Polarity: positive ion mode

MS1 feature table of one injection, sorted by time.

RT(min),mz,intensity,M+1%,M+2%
7.57,804.399,7.0e3,40,-
7.57,325.139,6.2e3,17,-
7.57,378.183,5.7e3,41,-
7.57,755.496,3.7e3,-,-
7.57,213.163,3.0e3,-,-
7.57,286.231,8.5e3,-,-
7.57,255.212,7.6e3,-,-
7.58,741.404,2.0e4,-,-
7.58,740.484,4.3e3,-,-
7.59,669.418,1.5e4,33,9
7.59,288.239,1.4e4,-,-
7.59,733.381,1.3e4,39,-
7.59,411.181,1.2e4,24,-
7.59,259.170,9.3e3,-,-
7.59,365.162,5.2e3,-,-
7.59,670.417,4.9e3,29,-
7.59,128.061,3.4e3,-,-
7.59,835.603,3.2e3,56,-
7.59,428.169,2.9e3,-,-
7.59,327.215,2.1e4,30,-
7.59,221.154,1.2e4,13,-
7.59,687.389,7.5e3,40,42
7.59,235.169,7.4e3,-,-
7.59,305.562,6.6e3,-,-
7.59,365.158,5.1e3,-,-
7.59,358.165,4.4e3,-,-
7.59,429.155,4.0e3,22,35
7.59,794.596,4.0e3,-,-
7.59,207.136,3.5e3,-,-
7.59,417.200,3.4e3,-,-
7.59,359.165,3.2e3,-,-
7.59,386.254,2.9e3,41,-
7.60,768.570,4.4e3,-,-
7.62,237.219,2.1e4,-,-
7.62,425.284,8.3e3,-,-
7.63,415.233,3.8e3,-,-
7.64,484.471,3.8e3,30,-
7.65,343.787,5.9e3,-,-
7.65,337.102,3.2e3,-,-
7.65,460.269,3.2e3,-,-
7.65,284.295,2.9e3,-,-
7.65,633.517,5.6e3,37,-
7.65,410.472,3.3e3,-,-
7.66,284.913,3.3e3,-,-
7.66,174.127,3.0e3,-,-
7.66,369.209,7.9e3,20,-
7.66,389.180,3.4e3,-,-
7.66,655.500,3.4e3,37,-
7.67,506.492,1.2e4,34,-
7.67,375.226,6.5e3,-,-
7.69,718.577,5.3e3,50,26
7.69,362.249,5.1e3,25,26
7.69,750.537,3.7e3,-,-
7.69,221.224,3.6e3,-,-
7.69,703.844,3.4e3,-,-
7.69,794.573,1.8e4,27,-
7.69,639.389,1.7e4,38,42
7.69,361.234,1.7e4,-,-
7.69,387.182,1.7e4,18,-
7.69,824.552,1.7e4,25,-
7.69,360.221,1.6e4,-,-
7.69,344.242,1.6e4,32,16
7.69,343.286,1.3e4,-,-
7.69,830.562,1.2e4,28,-
7.69,341.162,9.7e3,14,20
7.69,803.527,8.0e3,-,-
7.69,303.217,7.8e3,31,-
7.69,818.603,7.7e3,40,-
7.69,175.148,7.1e3,-,-
7.69,335.162,7.0e3,18,-
7.69,941.607,6.7e3,55,49
7.69,461.183,6.7e3,-,-
7.69,437.193,6.5e3,25,18
7.69,189.163,6.5e3,-,-
7.69,780.836,6.5e3,-,-
7.69,193.159,6.1e3,-,-
7.69,822.532,5.9e3,36,-
7.69,603.533,5.8e3,38,-
7.69,627.433,5.5e3,39,-
7.69,207.173,5.4e3,-,-
7.69,775.362,5.2e3,38,47
7.69,149.131,5.0e3,-,-
7.69,179.142,4.9e3,-,-
7.69,473.140,4.8e3,-,-
7.69,689.402,4.8e3,35,-
7.69,133.100,4.5e3,-,-
7.69,799.543,4.4e3,-,-
7.69,770.598,4.2e3,-,-
7.69,455.169,4.1e3,-,-
7.69,259.242,4.1e3,-,-
7.69,605.549,4.0e3,37,-
7.69,321.225,4.0e3,-,-
7.69,722.509,3.9e3,-,-
7.69,622.429,3.7e3,-,-
7.69,858.592,3.6e3,-,-
7.69,135.116,3.3e3,-,-
7.69,627.534,3.3e3,-,-
7.69,543.479,3.2e3,-,-
7.69,866.530,3.2e3,-,-
7.69,542.487,3.2e3,-,-
